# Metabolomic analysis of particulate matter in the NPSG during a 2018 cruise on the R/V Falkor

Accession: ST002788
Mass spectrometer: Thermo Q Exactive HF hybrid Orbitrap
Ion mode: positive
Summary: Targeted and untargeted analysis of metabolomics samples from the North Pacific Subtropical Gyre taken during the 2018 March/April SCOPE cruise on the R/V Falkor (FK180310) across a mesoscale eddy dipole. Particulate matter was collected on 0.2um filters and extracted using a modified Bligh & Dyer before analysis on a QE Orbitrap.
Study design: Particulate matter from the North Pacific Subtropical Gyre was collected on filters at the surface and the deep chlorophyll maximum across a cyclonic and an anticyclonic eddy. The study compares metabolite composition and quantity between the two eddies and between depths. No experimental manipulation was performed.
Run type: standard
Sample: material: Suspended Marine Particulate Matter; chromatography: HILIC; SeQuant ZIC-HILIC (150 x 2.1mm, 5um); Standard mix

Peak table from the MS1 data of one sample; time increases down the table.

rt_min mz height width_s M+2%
16.91 95.050 1.1e5 36 -
16.91 108.045 5.0e4 18 -
16.91 258.134 3.7e4 49 -
16.93 95.061 1.2e5 15 -
16.93 96.056 7.1e4 11 -
16.94 111.067 4.7e4 206 -
16.94 152.107 3.8e4 27 -
16.94 108.081 3.3e4 47 -
16.96 73.065 3.5e4 7 -
16.97 83.039 4.5e4 55 -
16.97 185.154 3.7e4 69 -
16.97 165.113 3.6e4 44 -
16.97 85.065 3.5e4 62 -
16.97 207.073 3.4e4 20 -
17.00 145.108 3.9e4 24 -
17.00 98.097 3.4e4 50 -
17.02 168.102 3.4e4 83 -
17.05 136.076 4.2e4 255 -
17.05 241.155 3.8e4 23 -
17.06 128.107 3.8e4 97 -
17.06 496.917 3.5e4 32 -
17.08 142.086 3.6e4 36 -
17.08 290.269 3.6e4 84 -
17.08 152.082 3.5e4 123 -
17.08 167.071 3.4e4 46 -
17.09 270.011 7.5e4 319 -
17.09 142.123 3.7e4 60 -
17.11 201.039 1.2e5 360 -
17.14 84.045 4.1e4 173 -
17.14 141.139 4.0e4 56 -
17.14 122.968 3.5e4 7 -
17.20 84.064 4.8e4 177 -
17.20 500.949 3.6e4 66 -
17.20 100.087 3.5e4 20 -
17.22 397.971 4.1e4 183 -
17.22 126.103 3.7e4 7 -
17.22 122.689 3.4e4 11 -
17.23 352.980 6.3e4 215 -
17.25 112.087 3.8e4 170 -
17.28 165.064 5.1e4 61 -
17.29 192.954 3.5e4 133 -
17.29 105.066 3.4e4 29 -
17.34 297.049 3.8e4 36 -
17.34 542.940 3.5e4 85 -
17.34 139.988 3.4e4 82 -
17.35 98.995 7.5e4 336 -
17.35 95.546 4.5e4 80 -
17.35 309.041 3.8e4 123 -
17.37 211.109 4.0e4 15 -
17.40 284.988 5.6e4 302 -
17.40 213.160 3.6e4 38 -
17.46 73.065 3.8e4 235 -
17.47 233.980 6.1e4 220 -
17.49 171.138 3.6e4 27 -
17.50 158.092 5.1e4 23 -
17.52 130.097 7.1e4 16 -
17.52 176.116 4.9e4 26 -
17.52 285.170 3.5e4 95 -
17.52 243.016 3.4e4 64 -
17.54 238.115 8.8e4 19 -
17.54 103.051 3.8e4 95 -
17.54 191.957 3.5e4 5 -
17.55 496.917 3.4e4 93 -
17.57 205.144 3.6e4 17 -
17.64 336.326 6.3e4 5 -
17.70 167.071 4.0e4 62 -
17.70 96.056 3.3e4 15 -
17.78 414.980 5.7e4 131 -
17.78 122.968 3.8e4 12 -
17.78 85.065 3.5e4 63 -
17.78 290.269 3.5e4 67 -
17.80 197.995 4.0e4 49 -
17.80 60.064 3.6e4 124 -
17.81 95.050 9.0e4 12 -
17.83 142.086 3.5e4 38 -
17.92 165.113 4.1e4 39 -
17.95 123.092 4.4e4 279 -
17.96 116.002 2.1e5 656 -
17.96 271.008 7.7e4 306 -
18.09 234.185 3.7e4 16 -
18.15 95.050 9.8e4 16 -
18.15 503.912 5.2e4 5 -
18.16 103.051 3.9e4 17 -
18.25 499.951 4.0e4 27 -
18.28 146.078 3.5e4 9 -
18.33 197.995 3.6e4 58 -
18.33 98.978 3.5e4 49 -
18.35 218.003 4.4e4 105 -
18.35 328.978 3.5e4 78 -
18.36 195.088 4.8e4 268 -
18.36 523.895 3.9e4 35 -
18.36 245.138 3.5e4 22 -
18.38 241.155 3.3e4 93 -
18.39 249.185 4.4e4 153 -
18.39 241.107 3.5e4 26 -
18.41 498.950 5.0e4 134 -
18.44 274.165 3.5e4 106 -
18.50 143.055 6.7e4 424 -
18.50 165.064 4.9e4 16 -
18.51 103.051 3.8e4 89 -
